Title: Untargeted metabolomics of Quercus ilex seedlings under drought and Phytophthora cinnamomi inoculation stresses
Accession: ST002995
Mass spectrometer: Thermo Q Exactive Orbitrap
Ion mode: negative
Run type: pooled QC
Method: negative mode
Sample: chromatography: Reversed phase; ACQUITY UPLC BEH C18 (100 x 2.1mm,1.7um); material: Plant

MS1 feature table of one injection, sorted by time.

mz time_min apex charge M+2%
439.2909 6.30 9.4e5 1 -
775.2813 6.30 7.4e5 1 -
623.1939 6.30 5.9e5 - -
591.0964 6.31 4.4e6 1 -
501.1959 6.31 2.6e6 1 -
545.0907 6.31 2.5e6 1 -
449.2027 6.31 2.1e6 - -
365.1811 6.31 1.5e6 1 -
512.2029 6.31 1.1e6 - -
431.1556 6.31 1.1e6 - -
575.0801 6.31 1.0e6 - -
621.1070 6.31 1.0e6 - -
575.1015 6.31 8.8e5 - -
955.2143 6.31 7.8e5 - -
509.1657 6.31 7.2e5 - -
433.1691 6.31 7.2e5 - -
499.1433 6.31 6.4e5 - -
609.0547 6.31 6.3e5 - -
613.0786 6.31 5.5e5 - -
459.1484 6.31 5.0e5 - -
595.0395 6.31 4.7e5 - -
429.1762 6.33 3.5e6 1 -
417.0824 6.33 3.0e6 1 -
555.2237 6.33 2.4e6 1 -
461.2027 6.33 2.3e6 1 -
204.9462 6.33 2.2e6 - -
563.2338 6.33 2.0e6 1 65
287.1497 6.33 1.4e6 - -
206.9433 6.33 1.3e6 - -
491.0830 6.33 1.2e6 1 -
611.2341 6.33 8.4e5 - -
575.2699 6.33 8.4e5 - -
229.1079 6.33 5.5e5 - -
557.2391 6.34 4.2e6 1 8
787.1723 6.34 4.1e6 1 11
517.2283 6.34 1.3e6 - -
487.1609 6.34 9.4e5 - -
343.1394 6.34 8.5e5 - -
505.1718 6.34 7.5e5 - -
601.1534 6.34 7.3e5 - -
417.1764 6.34 6.6e5 - -
575.2335 6.34 6.1e5 - -
601.2294 6.34 5.4e5 - -
485.2011 6.35 4.3e6 1 -
249.0799 6.35 3.8e6 - -
617.2447 6.35 3.7e6 1 -
441.1975 6.35 3.1e6 1 -
232.9442 6.35 1.5e6 - -
361.1500 6.35 1.3e6 - -
509.1845 6.35 1.2e6 - -
745.2712 6.35 1.0e6 1 -
585.2172 6.35 1.0e6 - -
527.2127 6.35 9.9e5 - -
481.2072 6.35 9.0e5 - -
263.1286 6.35 8.4e5 - -
685.2325 6.35 7.4e5 - -
595.2001 6.35 6.4e5 - -
463.1608 6.35 5.2e5 - -
521.2236 6.35 5.1e5 - -
493.1706 6.35 4.7e5 - -
551.2705 6.37 1.8e6 1 -
467.1685 6.37 1.6e6 - -
419.1344 6.37 1.4e6 1 -
405.1667 6.37 1.2e6 - -
535.1815 6.37 9.1e5 - -
533.1271 6.37 8.0e5 - -
643.1300 6.37 7.8e5 - -
461.1450 6.37 6.4e5 - -
617.2227 6.37 5.5e5 - -
241.1080 6.38 4.8e6 1 -
517.1708 6.38 1.7e6 - -
553.2289 6.38 1.6e6 1 -
659.2349 6.38 1.1e6 1 -
583.3331 6.38 1.1e6 - -
571.2179 6.38 9.2e5 - -
537.1973 6.38 8.2e5 - -
254.9262 6.38 8.0e5 - -
539.1552 6.38 7.5e5 - -
263.0898 6.38 7.0e5 - -
487.1815 6.38 5.7e5 - -
197.1181 6.38 5.1e5 - -
537.3267 6.38 5.1e5 - -
511.1811 6.39 1.7e6 1 -
633.2546 6.39 1.7e6 1 -
375.1656 6.39 1.6e6 - -
805.2921 6.39 1.3e6 1 -
501.1612 6.39 1.3e6 - -
517.1909 6.39 1.2e6 - -
533.2231 6.39 1.1e6 - -
509.1449 6.39 8.8e5 - -
569.2230 6.39 8.6e5 - -
631.2606 6.39 7.6e5 - -
509.2027 6.39 6.8e5 - -
435.2234 6.39 6.0e5 - -
377.1613 6.39 6.0e5 - -
451.1819 6.39 5.6e5 - -
621.2162 6.39 5.3e5 - -
671.1971 6.39 5.2e5 - -
266.9187 6.39 4.8e5 - -
384.9348 6.41 3.5e6 1 -
